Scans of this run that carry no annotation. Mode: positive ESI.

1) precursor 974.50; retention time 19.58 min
[503.259,85],
[545.323,52],
[546.354,717],
[547.355,249],
[548.355,69],
[562.328,999],
[563.331,328],
[564.326,148],
[952.676,72],
[957.541,56],
[962.524,54],
[963.586,93],
[964.554,77],
[968.601,61]

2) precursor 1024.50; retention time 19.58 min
[503.253,56],
[524.365,202],
[525.380,47],
[546.356,551],
[547.356,220],
[562.328,999],
[563.333,365],
[564.332,150],
[1002.657,60],
[1003.691,80],
[1008.718,48],
[1009.700,66],
[1010.718,67],
[1019.683,42]

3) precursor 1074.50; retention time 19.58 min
[524.376,63],
[546.358,432],
[547.356,127],
[562.331,999],
[563.335,316],
[564.337,180],
[1051.904,63],
[1052.694,123],
[1056.648,65],
[1060.622,73],
[1068.683,79],
[1069.710,292],
[1070.730,164],
[1071.731,103]

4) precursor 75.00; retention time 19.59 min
[53.001,71],
[53.039,37],
[54.034,28],
[55.054,41],
[58.029,43],
[58.061,43],
[59.048,999],
[60.044,84],
[60.078,29],
[61.026,49],
[61.040,47],
[69.043,302],
[70.063,53],
[72.080,36]

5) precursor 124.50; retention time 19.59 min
[58.064,832],
[59.049,762],
[59.072,337],
[65.039,641],
[72.080,218],
[73.064,192],
[77.039,159],
[106.066,173],
[108.077,214],
[114.089,220],
[118.086,999],
[120.081,171],
[121.029,357],
[122.094,276]

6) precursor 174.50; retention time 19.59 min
[73.063,174],
[102.089,151],
[105.069,132],
[131.076,157],
[135.041,291],
[149.023,749],
[150.027,169],
[151.112,146],
[158.096,256],
[158.154,999],
[159.155,129],
[161.096,137],
[162.113,137],
[163.036,145]

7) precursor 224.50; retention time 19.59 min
[121.027,144],
[145.099,139],
[149.023,999],
[150.025,127],
[159.066,226],
[177.056,133],
[205.160,558],
[207.168,193],
[209.151,172],
[214.090,138],
[217.108,155],
[219.174,110],
[220.182,368],
[222.113,171]

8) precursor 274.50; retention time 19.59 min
[57.069,35],
[60.081,36],
[74.096,37],
[121.028,34],
[149.023,999],
[150.026,110],
[205.085,54],
[256.298,39]

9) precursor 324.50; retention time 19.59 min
[107.049,380],
[147.080,155],
[149.061,399],
[181.087,999],
[182.091,122],
[237.150,661],
[281.252,121],
[295.225,248],
[300.354,282],
[301.145,163],
[304.302,234],
[310.237,278],
[311.253,131],
[317.119,263]

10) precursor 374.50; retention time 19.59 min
[133.092,410],
[149.024,999],
[267.001,364],
[317.250,370],
[319.264,477],
[329.251,469],
[331.262,881],
[343.264,595],
[347.261,719],
[349.276,938],
[361.277,384],
[362.256,378],
[368.316,399],
[371.296,702]

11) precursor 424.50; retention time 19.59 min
[371.291,681],
[385.304,495],
[387.327,999],
[391.288,512],
[401.293,857],
[403.320,855],
[405.333,809],
[406.277,508],
[408.296,502],
[409.292,496],
[411.322,449],
[414.361,527],
[419.320,446],
[421.327,657]

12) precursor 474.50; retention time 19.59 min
[341.018,551],
[341.302,353],
[429.088,475],
[429.333,398],
[445.112,416],
[445.328,517],
[447.346,758],
[452.369,467],
[457.232,662],
[459.314,368],
[461.323,999],
[463.340,695],
[464.336,479],
[465.353,748]

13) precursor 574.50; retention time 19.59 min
[104.108,164],
[279.234,32],
[503.257,405],
[504.259,121],
[505.258,55],
[524.372,43],
[550.633,55],
[551.393,27],
[559.474,44],
[562.329,999],
[563.333,569],
[564.332,324],
[565.337,102],
[567.330,31]

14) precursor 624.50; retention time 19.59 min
[184.077,225],
[355.071,490],
[503.260,240],
[546.355,466],
[562.329,999],
[563.334,443],
[610.189,576],
[611.185,343],
[611.361,490],
[612.183,344],
[615.432,354],
[617.430,639],
[618.423,322],
[619.494,451]

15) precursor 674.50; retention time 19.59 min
[184.073,176],
[562.326,254],
[563.334,102],
[653.433,117],
[655.385,999],
[656.384,364],
[656.497,422],
[657.381,276],
[657.493,215],
[661.449,396],
[662.449,189],
[663.423,136],
[664.453,94],
[665.438,107]

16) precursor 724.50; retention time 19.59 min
[184.072,523],
[562.328,286],
[563.326,91],
[564.330,66],
[700.404,131],
[701.398,250],
[701.543,73],
[702.405,114],
[703.570,590],
[704.424,84],
[704.570,266],
[705.476,134],
[722.498,999],
[724.499,200]

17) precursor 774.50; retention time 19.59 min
[184.074,288],
[562.333,345],
[749.516,109],
[752.517,111],
[756.558,175],
[757.563,145],
[758.213,124],
[758.402,90],
[759.466,118],
[759.563,98],
[760.225,90],
[766.537,999],
[767.536,583],
[768.547,172]

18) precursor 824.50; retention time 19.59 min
[184.074,171],
[562.329,999],
[563.336,235],
[806.560,312],
[807.580,280],
[810.557,811],
[811.550,648],
[812.566,215],
[813.549,156],
[816.572,165],
[818.498,176],
[819.492,173],
[820.519,228],
[821.561,185]

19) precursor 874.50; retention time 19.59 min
[503.276,134],
[546.351,366],
[562.326,999],
[563.339,364],
[564.328,168],
[854.590,368],
[855.592,305],
[856.599,189],
[861.564,130],
[862.041,152],
[862.539,157],
[869.578,239],
[870.064,127],
[870.577,145]

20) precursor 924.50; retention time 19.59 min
[487.283,77],
[503.254,87],
[546.352,786],
[547.349,230],
[562.326,999],
[563.330,396],
[564.334,99],
[627.534,77],
[913.582,77],
[919.530,99],
[920.653,101],
[921.634,119],
[922.005,141],
[922.598,65]

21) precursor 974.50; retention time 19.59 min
[503.249,37],
[524.367,139],
[525.371,77],
[546.351,595],
[547.356,186],
[548.358,43],
[562.325,999],
[563.327,342],
[564.322,97],
[962.561,34],
[963.087,52],
[963.558,35],
[965.545,47],
[966.682,42]

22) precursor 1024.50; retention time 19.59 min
[503.253,59],
[524.374,193],
[525.378,56],
[546.354,653],
[547.354,253],
[548.365,57],
[562.331,999],
[563.332,346],
[564.337,179],
[1000.686,55],
[1008.680,59],
[1010.712,49],
[1013.709,45],
[1021.630,43]

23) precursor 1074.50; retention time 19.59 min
[546.354,345],
[547.359,117],
[562.328,999],
[563.333,320],
[564.329,134],
[1050.736,71],
[1051.660,96],
[1052.726,84],
[1059.683,142],
[1063.663,64],
[1068.686,65],
[1068.966,65],
[1069.716,191],
[1070.718,164]

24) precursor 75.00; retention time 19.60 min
[51.022,46],
[53.002,142],
[53.039,82],
[55.053,67],
[56.051,31],
[57.059,35],
[59.049,999],
[60.050,111],
[60.080,50],
[61.035,94],
[68.048,37],
[69.044,176],
[70.063,44],
[72.080,44]

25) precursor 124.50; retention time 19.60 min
[58.064,459],
[59.048,420],
[59.071,145],
[65.037,479],
[70.063,85],
[73.063,231],
[77.039,96],
[91.052,166],
[92.047,112],
[107.072,85],
[109.007,91],
[118.084,999],
[121.027,385],
[122.096,184]

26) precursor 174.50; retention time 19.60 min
[65.037,166],
[79.053,177],
[81.067,169],
[107.049,195],
[115.054,239],
[121.030,175],
[135.045,342],
[149.024,894],
[150.027,187],
[158.093,218],
[158.156,999],
[162.111,284],
[170.098,169],
[172.105,170]

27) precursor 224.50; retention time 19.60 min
[91.055,136],
[129.069,122],
[145.105,120],
[149.023,999],
[150.025,117],
[159.065,125],
[177.056,138],
[188.087,130],
[205.158,649],
[206.160,119],
[207.173,202],
[219.175,217],
[220.183,166],
[222.111,114]

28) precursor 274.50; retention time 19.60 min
[57.070,35],
[60.080,26],
[74.096,40],
[121.028,36],
[149.023,999],
[150.028,398],
[205.087,64],
[256.301,28]

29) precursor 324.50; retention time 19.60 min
[107.049,304],
[147.080,235],
[149.059,467],
[181.087,999],
[182.092,149],
[237.150,564],
[238.155,164],
[281.249,145],
[295.229,190],
[300.354,348],
[301.144,237],
[304.298,223],
[310.241,200],
[317.116,400]

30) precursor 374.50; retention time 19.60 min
[149.021,677],
[305.245,299],
[319.261,540],
[329.246,363],
[331.258,923],
[335.264,351],
[343.259,518],
[347.256,339],
[349.276,891],
[355.278,314],
[361.268,308],
[368.312,474],
[371.289,999],
[372.297,296]

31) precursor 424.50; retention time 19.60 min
[279.232,481],
[371.293,748],
[383.295,451],
[387.322,734],
[401.301,999],
[402.297,451],
[403.226,464],
[403.320,756],
[405.329,666],
[407.315,430],
[409.301,408],
[411.324,455],
[414.351,741],
[421.328,611]

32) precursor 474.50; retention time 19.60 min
[341.019,530],
[341.304,384],
[403.317,420],
[427.321,387],
[429.333,571],
[445.120,567],
[445.332,570],
[447.348,885],
[452.373,499],
[457.231,418],
[459.309,427],
[461.322,737],
[463.340,999],
[465.356,553]

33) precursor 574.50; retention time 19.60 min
[104.106,156],
[503.256,413],
[504.259,126],
[505.252,68],
[550.625,43],
[559.392,52],
[559.468,39],
[561.488,31],
[562.326,999],
[563.332,558],
[564.329,333],
[565.332,93],
[567.321,61],
[571.344,29]

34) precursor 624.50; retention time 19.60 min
[355.069,323],
[546.349,407],
[562.325,999],
[563.329,304],
[610.185,594],
[611.183,387],
[611.353,701],
[612.183,277],
[612.361,221],
[615.437,365],
[617.428,712],
[618.427,326],
[619.487,283],
[620.462,215]

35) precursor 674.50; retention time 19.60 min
[184.072,130],
[562.323,223],
[563.331,89],
[653.428,91],
[655.380,999],
[656.378,355],
[656.488,529],
[657.373,240],
[657.488,230],
[659.397,124],
[661.444,367],
[662.443,150],
[663.433,181],
[666.467,127]

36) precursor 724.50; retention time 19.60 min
[184.072,589],
[562.324,280],
[700.407,164],
[701.406,246],
[702.411,75],
[703.571,702],
[704.576,388],
[705.474,130],
[705.588,75],
[706.470,83],
[708.474,108],
[721.418,68],
[722.502,999],
[724.509,111]

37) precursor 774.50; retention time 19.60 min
[184.073,409],
[562.327,619],
[563.333,231],
[752.507,138],
[756.555,277],
[758.232,222],
[758.561,159],
[759.214,129],
[760.218,149],
[766.536,999],
[767.527,579],
[768.523,300],
[769.639,119],
[770.500,123]

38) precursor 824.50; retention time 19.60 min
[184.073,149],
[546.356,176],
[562.322,863],
[563.328,211],
[804.568,219],
[806.574,259],
[807.590,186],
[808.572,217],
[809.430,161],
[810.551,999],
[811.556,520],
[812.526,175],
[816.468,143],
[818.515,342]

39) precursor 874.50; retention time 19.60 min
[546.353,268],
[562.327,999],
[563.331,420],
[627.544,172],
[680.361,147],
[853.425,219],
[854.585,515],
[855.586,421],
[856.601,164],
[857.574,243],
[869.017,159],
[869.566,270],
[870.060,197],
[870.555,166]

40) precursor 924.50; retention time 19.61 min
[546.349,774],
[547.350,237],
[562.321,999],
[563.326,251],
[564.326,89],
[627.532,81],
[906.555,88],
[918.035,123],
[919.531,117],
[920.455,92],
[920.554,95],
[921.558,80],
[921.613,95],
[922.014,102]

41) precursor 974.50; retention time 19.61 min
[503.255,65],
[524.372,61],
[546.354,606],
[547.363,139],
[562.329,999],
[563.323,294],
[564.331,79],
[951.525,73],
[958.144,76],
[959.097,71],
[959.591,81],
[960.567,87],
[962.574,85],
[972.528,58]

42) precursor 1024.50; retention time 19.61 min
[524.377,88],
[525.376,52],
[546.356,608],
[547.354,231],
[562.326,999],
[563.333,375],
[564.325,184],
[1008.681,64],
[1009.532,55],
[1009.673,58],
[1010.715,47],
[1011.711,50],
[1012.650,78],
[1022.632,58]

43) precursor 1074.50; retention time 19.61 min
[298.349,70],
[546.349,352],
[547.357,96],
[562.324,999],
[563.329,271],
[564.332,177],
[1055.352,62],
[1060.583,70],
[1067.935,131],
[1068.677,58],
[1069.731,236],
[1070.559,60],
[1070.683,117],
[1072.564,61]

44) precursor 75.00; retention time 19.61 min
[53.001,165],
[53.039,68],
[54.004,32],
[55.054,27],
[58.065,48],
[59.050,999],
[60.051,99],
[60.082,69],
[61.031,119],
[65.037,24],
[69.045,127],
[70.067,78],
[72.080,101],
[73.065,38]

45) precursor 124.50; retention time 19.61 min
[58.064,560],
[59.048,455],
[59.071,180],
[65.038,431],
[72.079,180],
[73.063,225],
[77.037,116],
[91.052,126],
[93.032,120],
[109.010,134],
[114.091,117],
[118.084,999],
[121.025,610],
[122.092,200]

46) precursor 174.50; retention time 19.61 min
[73.063,142],
[102.089,130],
[107.049,123],
[112.894,120],
[135.044,332],
[135.104,189],
[149.023,620],
[149.118,127],
[150.026,123],
[152.142,116],
[158.153,999],
[159.153,141],
[163.037,188],
[163.126,136]

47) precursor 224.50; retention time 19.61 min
[119.049,106],
[131.096,143],
[149.024,999],
[155.072,100],
[159.065,136],
[165.057,128],
[173.085,112],
[187.108,93],
[205.160,569],
[207.167,151],
[217.108,126],
[219.176,166],
[220.181,200],
[222.114,171]

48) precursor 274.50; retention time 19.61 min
[57.069,37],
[60.080,22],
[74.096,44],
[121.029,42],
[149.024,999],
[150.026,126],
[201.048,20],
[205.087,85],
[256.299,55],
[270.281,29]

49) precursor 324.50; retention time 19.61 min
[107.047,292],
[147.079,169],
[149.057,424],
[181.084,999],
[182.086,123],
[237.147,531],
[281.243,120],
[295.223,142],
[300.350,433],
[301.135,189],
[304.301,199],
[310.237,205],
[311.239,134],
[317.115,306]

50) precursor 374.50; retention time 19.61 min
[149.021,592],
[331.257,600],
[335.285,276],
[343.261,441],
[347.259,346],
[349.271,563],
[355.069,254],
[355.265,324],
[361.269,354],
[365.267,258],
[368.307,267],
[369.236,251],
[371.291,999],
[372.301,308]

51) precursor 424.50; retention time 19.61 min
[371.292,752],
[373.288,364],
[385.305,380],
[387.329,537],
[393.314,414],
[401.302,999],
[403.316,774],
[405.332,667],
[406.267,390],
[411.320,403],
[414.352,444],
[417.238,349],
[419.317,547],
[421.325,872]

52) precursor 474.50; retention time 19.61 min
[341.018,535],
[401.303,406],
[403.319,395],
[421.331,489],
[427.318,381],
[429.332,444],
[445.117,416],
[445.326,574],
[447.345,796],
[452.371,460],
[457.239,484],
[461.326,999],
[463.341,649],
[465.354,825]

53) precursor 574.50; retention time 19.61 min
[104.105,124],
[503.250,314],
[504.253,106],
[505.252,51],
[524.370,39],
[550.625,52],
[559.392,36],
[559.466,32],
[561.478,31],
[562.324,999],
[563.329,475],
[564.326,256],
[565.327,92],
[567.325,42]

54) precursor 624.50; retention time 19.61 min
[133.084,302],
[355.068,508],
[546.350,399],
[562.328,935],
[563.332,413],
[610.184,964],
[611.185,589],
[611.352,912],
[612.179,303],
[613.350,286],
[615.435,432],
[617.431,999],
[618.428,400],
[619.478,424]

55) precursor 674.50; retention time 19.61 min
[133.083,103],
[184.071,147],
[291.229,90],
[562.327,188],
[655.382,999],
[656.389,164],
[656.493,586],
[657.379,257],
[657.494,211],
[661.446,359],
[662.437,195],
[663.424,133],
[664.447,92],
[665.416,96]

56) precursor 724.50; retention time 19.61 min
[133.085,70],
[184.073,659],
[562.326,240],
[563.331,90],
[700.407,178],
[701.412,222],
[701.547,87],
[702.408,115],
[703.573,816],
[704.573,364],
[705.471,123],
[705.574,94],
[706.475,72],
[722.504,999]

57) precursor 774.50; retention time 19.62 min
[184.075,470],
[562.326,568],
[563.336,203],
[753.499,161],
[755.503,160],
[756.553,262],
[757.554,234],
[758.239,195],
[758.551,158],
[759.227,149],
[760.217,142],
[766.531,999],
[767.534,635],
[770.505,146]

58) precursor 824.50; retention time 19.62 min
[184.073,217],
[546.345,256],
[562.325,848],
[563.333,299],
[804.563,376],
[806.560,352],
[810.556,999],
[811.564,740],
[812.544,207],
[814.533,227],
[817.450,222],
[818.509,354],
[819.505,309],
[820.534,394]

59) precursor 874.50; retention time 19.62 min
[503.254,151],
[546.347,196],
[562.324,999],
[563.334,266],
[564.325,146],
[851.796,147],
[854.585,532],
[855.221,202],
[855.560,360],
[856.547,142],
[861.499,246],
[862.497,236],
[870.062,187],
[870.565,176]

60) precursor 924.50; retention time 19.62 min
[503.258,86],
[546.347,682],
[547.353,185],
[562.324,999],
[563.323,319],
[564.331,148],
[627.540,107],
[903.538,108],
[908.229,89],
[910.647,89],
[914.570,103],
[920.636,175],
[921.526,83],
[921.628,90]

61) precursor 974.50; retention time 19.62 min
[524.372,99],
[546.353,656],
[547.358,194],
[562.328,999],
[563.328,393],
[564.327,128],
[952.595,60],
[953.607,65],
[954.682,54],
[957.555,70],
[958.116,60],
[958.621,63],
[964.553,52],
[965.598,68]

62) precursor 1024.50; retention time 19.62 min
[503.262,62],
[524.375,111],
[546.351,541],
[547.354,177],
[562.329,999],
[563.329,335],
[564.332,146],
[1000.654,72],
[1008.664,99],
[1010.704,119],
[1011.725,62],
[1016.579,92],
[1017.645,66],
[1021.625,87]

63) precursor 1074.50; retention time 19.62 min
[546.355,366],
[547.353,98],
[562.328,999],
[563.333,301],
[564.334,209],
[1058.680,88],
[1059.638,62],
[1066.660,79],
[1067.973,72],
[1069.656,86],
[1069.727,62],
[1070.088,72],
[1070.731,89],
[1071.675,74]

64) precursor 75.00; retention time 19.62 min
[53.000,131],
[53.034,112],
[54.007,25],
[57.032,28],
[59.049,999],
[60.044,64],
[60.079,75],
[61.037,29],
[65.037,24],
[69.041,155],
[70.064,81],
[72.040,25]

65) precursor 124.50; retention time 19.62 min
[58.065,777],
[59.050,495],
[59.073,186],
[65.039,714],
[73.067,220],
[77.039,191],
[79.056,134],
[91.053,195],
[107.059,175],
[114.095,123],
[118.086,999],
[119.090,135],
[121.029,447],
[122.098,153]

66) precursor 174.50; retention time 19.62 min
[57.070,148],
[65.039,141],
[73.064,156],
[102.092,131],
[107.049,125],
[133.066,197],
[135.044,241],
[135.103,142],
[149.024,658],
[151.112,126],
[158.094,316],
[158.154,999],
[159.159,137],
[162.117,120]

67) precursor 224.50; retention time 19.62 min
[91.055,96],
[121.030,123],
[135.116,138],
[145.100,99],
[149.022,999],
[159.067,167],
[177.054,93],
[177.128,107],
[203.139,102],
[204.138,108],
[205.158,515],
[217.106,98],
[219.174,121],
[220.183,212]

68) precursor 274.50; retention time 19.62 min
[57.069,41],
[60.080,25],
[74.095,52],
[121.026,27],
[149.022,999],
[150.026,346],
[205.085,67],
[256.298,42]

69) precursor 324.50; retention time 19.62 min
[107.048,321],
[147.078,188],
[149.059,362],
[181.085,999],
[182.088,145],
[237.148,519],
[279.229,127],
[295.225,139],
[300.354,330],
[301.140,256],
[304.295,198],
[307.258,149],
[310.235,320],
[317.111,384]

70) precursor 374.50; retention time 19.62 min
[149.024,731],
[319.266,259],
[329.253,230],
[331.265,549],
[343.266,382],
[347.257,286],
[349.278,417],
[353.270,260],
[357.278,250],
[361.277,332],
[369.243,330],
[371.106,239],
[371.295,999],
[372.302,368]

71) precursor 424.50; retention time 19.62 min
[279.234,515],
[371.299,999],
[383.297,434],
[387.323,683],
[389.323,465],
[401.305,484],
[403.322,708],
[405.256,384],
[405.335,754],
[407.334,476],
[413.336,394],
[414.359,412],
[419.321,517],
[421.329,849]

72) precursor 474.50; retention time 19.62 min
[341.019,524],
[403.322,516],
[411.325,420],
[429.088,411],
[429.336,513],
[445.127,495],
[445.337,524],
[447.347,668],
[452.379,495],
[457.239,415],
[459.322,456],
[461.325,999],
[463.340,911],
[465.361,738]

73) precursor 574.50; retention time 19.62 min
[104.106,113],
[503.253,328],
[504.255,106],
[505.249,57],
[524.365,52],
[550.627,64],
[559.393,43],
[559.468,39],
[562.324,970],
[563.329,999],
[564.326,235],
[565.327,95],
[567.333,50],
[571.338,44]

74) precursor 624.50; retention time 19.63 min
[133.085,166],
[355.071,406],
[546.352,245],
[562.326,675],
[610.185,644],
[611.180,379],
[611.356,999],
[612.177,398],
[612.363,345],
[613.351,337],
[615.437,282],
[617.428,881],
[618.438,372],
[619.479,334]

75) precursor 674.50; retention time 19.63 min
[184.075,118],
[562.332,153],
[653.428,103],
[655.384,999],
[656.386,217],
[656.495,631],
[657.388,258],
[657.498,298],
[658.393,94],
[659.413,120],
[661.446,325],
[662.446,159],
[664.449,91],
[665.412,74]

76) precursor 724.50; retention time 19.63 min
[184.074,781],
[562.327,215],
[563.334,92],
[682.456,107],
[700.410,236],
[701.410,355],
[702.427,97],
[703.579,991],
[704.583,462],
[705.482,204],
[705.579,140],
[709.475,82],
[717.592,109],
[722.513,999]

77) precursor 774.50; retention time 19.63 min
[184.073,464],
[562.332,605],
[563.331,160],
[749.507,115],
[752.507,135],
[754.516,102],
[755.559,108],
[756.545,392],
[757.554,118],
[758.232,198],
[766.531,999],
[767.536,643],
[768.525,326],
[770.493,100]

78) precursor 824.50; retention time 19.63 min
[546.350,341],
[562.325,999],
[563.334,430],
[801.494,313],
[805.587,286],
[806.563,441],
[810.550,905],
[811.543,674],
[816.492,227],
[818.512,492],
[818.573,229],
[819.521,376],
[820.553,229],
[821.507,215]

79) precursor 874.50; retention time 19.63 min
[562.328,999],
[563.333,395],
[564.330,173],
[853.534,213],
[854.590,659],
[855.580,446],
[856.598,193],
[863.551,284],
[864.622,273],
[868.541,220],
[869.570,502],
[870.062,300],
[870.558,189],
[871.557,169]

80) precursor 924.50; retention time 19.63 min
[503.258,116],
[524.362,110],
[546.354,757],
[547.359,134],
[562.330,999],
[563.331,238],
[564.332,139],
[900.594,114],
[902.023,113],
[903.545,113],
[913.604,189],
[914.540,126],
[919.547,134],
[920.544,150]

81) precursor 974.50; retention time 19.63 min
[503.263,75],
[524.373,128],
[525.382,62],
[546.357,571],
[547.355,165],
[548.371,72],
[562.331,999],
[563.331,252],
[564.336,120],
[952.677,70],
[956.139,89],
[956.561,81],
[957.066,78],
[963.552,70]

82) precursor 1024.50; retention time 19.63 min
[524.371,99],
[546.350,586],
[547.354,190],
[562.325,999],
[563.330,402],
[564.329,145],
[1004.550,68],
[1006.690,78],
[1008.692,86],
[1010.686,161],
[1011.725,86],
[1014.607,68],
[1016.511,86],
[1016.674,83]

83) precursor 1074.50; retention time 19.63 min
[546.357,328],
[562.329,999],
[563.329,286],
[564.324,87],
[1055.670,94],
[1059.619,82],
[1059.696,85],
[1062.619,91],
[1063.611,141],
[1064.641,107],
[1067.965,91],
[1068.956,98],
[1069.711,119],
[1070.755,98]

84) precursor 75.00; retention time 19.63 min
[53.002,193],
[53.038,24],
[56.049,131],
[57.035,28],
[58.032,32],
[59.049,999],
[60.053,78],
[60.082,48],
[61.034,90],
[68.052,47],
[69.045,155],
[70.066,80],
[72.042,45],
[72.081,77]

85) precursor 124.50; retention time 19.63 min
[58.066,551],
[59.051,531],
[59.072,215],
[65.039,467],
[72.082,226],
[73.064,272],
[77.039,127],
[93.058,162],
[100.081,162],
[108.083,136],
[118.086,999],
[121.030,265],
[121.090,195],
[122.096,250]

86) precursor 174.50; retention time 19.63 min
[65.039,293],
[73.065,213],
[77.039,263],
[91.055,261],
[102.091,187],
[105.073,193],
[107.051,247],
[135.046,274],
[135.106,264],
[149.026,982],
[157.091,268],
[158.104,243],
[158.155,999],
[162.110,185]

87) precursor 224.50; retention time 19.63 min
[81.069,121],
[91.055,129],
[93.069,145],
[119.085,140],
[149.023,999],
[150.027,152],
[159.066,149],
[205.158,535],
[206.163,141],
[209.147,138],
[217.110,182],
[219.171,142],
[220.182,126],
[222.115,139]

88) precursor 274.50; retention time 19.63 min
[57.069,42],
[60.080,27],
[74.096,53],
[121.027,28],
[149.022,999],
[150.025,172],
[205.085,61],
[256.299,37]

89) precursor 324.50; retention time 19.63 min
[107.048,351],
[147.079,287],
[149.059,445],
[181.086,999],
[186.219,152],
[237.148,462],
[277.218,143],
[281.246,229],
[295.226,292],
[300.354,572],
[301.142,294],
[304.301,353],
[310.244,164],
[317.113,496]

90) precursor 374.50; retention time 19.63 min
[149.023,754],
[163.073,315],
[259.208,240],
[319.262,332],
[329.251,314],
[331.266,432],
[343.263,355],
[347.263,386],
[353.265,315],
[362.258,284],
[363.306,249],
[368.313,443],
[371.298,999],
[372.303,348]

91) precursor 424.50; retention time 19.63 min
[355.264,470],
[371.297,999],
[385.308,541],
[387.325,715],
[391.298,477],
[401.293,922],
[403.322,986],
[405.336,531],
[409.287,449],
[411.322,528],
[412.319,413],
[417.240,486],
[419.316,701],
[421.328,890]

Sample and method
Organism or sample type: Homo sapiens
Acquired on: TripleTOF 5600+
Material: serum
Method: SWATH positive mode
Clinical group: NASH with hepatocellular carcinoma
Dataset: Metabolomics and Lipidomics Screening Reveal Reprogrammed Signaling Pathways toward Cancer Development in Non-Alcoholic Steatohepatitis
